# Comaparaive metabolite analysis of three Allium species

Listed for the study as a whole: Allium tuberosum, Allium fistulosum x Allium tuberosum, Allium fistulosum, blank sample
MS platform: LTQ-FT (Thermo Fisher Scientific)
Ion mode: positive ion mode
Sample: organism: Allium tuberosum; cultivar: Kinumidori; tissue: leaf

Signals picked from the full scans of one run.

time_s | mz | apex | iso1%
2724 | 617.423 | 2.4e4 | -
2726 | 583.417 | 1.2e5 | 51
2726 | 618.431 | 1.1e5 | 34
2726 | 371.102 | 6.0e4 | -
2726 | 381.036 | 4.7e4 | -
2726 | 946.077 | 2.5e4 | -
2726 | 954.568 | 2.4e4 | -
2726 | 618.420 | 1.8e4 | -
2726 | 1140.624 | 1.8e4 | -
2728 | 565.406 | 3.5e4 | -
2728 | 391.105 | 3.4e4 | -
2730 | 628.211 | 1.8e4 | -
2732 | 953.562 | 2.9e4 | 80
2732 | 591.510 | 2.0e4 | -
2734 | 465.136 | 4.6e4 | -
2736 | 1134.754 | 3.7e4 | -
2736 | 1280.218 | 2.7e4 | -
2736 | 389.101 | 2.1e4 | -
2736 | 810.940 | 2.0e4 | -
2738 | 379.039 | 1.3e5 | -
2740 | 539.139 | 2.9e4 | -
2742 | 235.183 | 7.7e4 | -
2742 | 309.998 | 3.9e4 | -
2742 | 937.531 | 2.4e4 | -
2742 | 958.074 | 2.4e4 | -
2742 | 954.647 | 2.2e4 | -
2743 | 965.557 | 6.4e4 | -
2743 | 378.029 | 5.3e4 | -
2743 | 959.577 | 4.2e4 | -
2743 | 392.109 | 4.0e4 | -
2743 | 496.761 | 3.9e4 | -
2743 | 465.122 | 3.1e4 | -
2743 | 1120.737 | 2.1e4 | -
2743 | 945.576 | 2.0e4 | -
2743 | 955.599 | 1.9e4 | -
2747 | 956.567 | 5.8e4 | -
2747 | 975.551 | 2.8e4 | -
2749 | 496.258 | 4.9e4 | -
2749 | 1007.648 | 4.0e4 | -
2749 | 249.206 | 3.0e4 | -
2749 | 583.417 | 2.6e4 | -
2749 | 815.216 | 2.1e4 | -
2749 | 389.097 | 2.1e4 | -
2751 | 964.555 | 7.8e4 | 100
2751 | 488.272 | 6.4e4 | -
2751 | 613.176 | 2.8e4 | -
2752 | 379.039 | 1.2e5 | -
2752 | 775.570 | 3.8e4 | -
2752 | 964.056 | 3.0e4 | -
2754 | 615.481 | 3.3e4 | -
2754 | 614.509 | 2.8e4 | -
2754 | 613.157 | 2.1e4 | -
2754 | 740.526 | 1.9e4 | -
2756 | 784.590 | 4.3e4 | -
2756 | 315.094 | 3.9e4 | -
2756 | 1433.356 | 2.0e4 | -
2758 | 1118.732 | 8.6e4 | -
2758 | 938.573 | 6.0e4 | -
2758 | 1279.217 | 5.4e4 | 78
2758 | 966.058 | 3.7e4 | -
2758 | 382.030 | 3.4e4 | -
2758 | 758.556 | 3.2e4 | -
2760 | 654.512 | 1.2e5 | -
2760 | 235.183 | 6.7e4 | -
2760 | 957.070 | 6.0e4 | -
2760 | 776.560 | 5.1e4 | -
2760 | 610.296 | 2.8e4 | -
2760 | 495.761 | 2.4e4 | -
2760 | 615.503 | 1.9e4 | -
2762 | 940.604 | 3.9e4 | -
2762 | 937.640 | 2.9e4 | -
2762 | 760.578 | 2.7e4 | -
2762 | 758.531 | 2.4e4 | -
2763 | 776.513 | 4.1e4 | 29
2763 | 1101.666 | 2.4e4 | -
2763 | 1021.665 | 2.1e4 | -
2765 | 595.475 | 5.7e4 | -
2765 | 1103.711 | 3.3e4 | -
2765 | 445.121 | 3.1e4 | -
2765 | 687.186 | 2.6e4 | -
2765 | 613.516 | 2.0e4 | -
2765 | 552.430 | 1.8e4 | -
2767 | 466.128 | 6.4e4 | -
2767 | 674.443 | 3.6e4 | -
2767 | 1261.705 | 3.3e4 | 62
2767 | 1132.707 | 2.9e4 | -
2767 | 939.577 | 2.2e4 | -
2767 | 654.499 | 2.0e4 | -
2769 | 937.569 | 1.1e5 | -
2769 | 968.637 | 5.8e4 | -
2769 | 938.555 | 3.1e4 | -
2769 | 1102.670 | 2.1e4 | -
2771 | 775.510 | 7.5e4 | -
2771 | 655.516 | 5.9e4 | -
2771 | 1119.735 | 5.3e4 | 42
2771 | 315.094 | 4.0e4 | -
2771 | 465.122 | 3.1e4 | -
2771 | 785.592 | 2.7e4 | -
2771 | 1314.635 | 1.9e4 | -
2772 | 775.557 | 9.1e4 | -
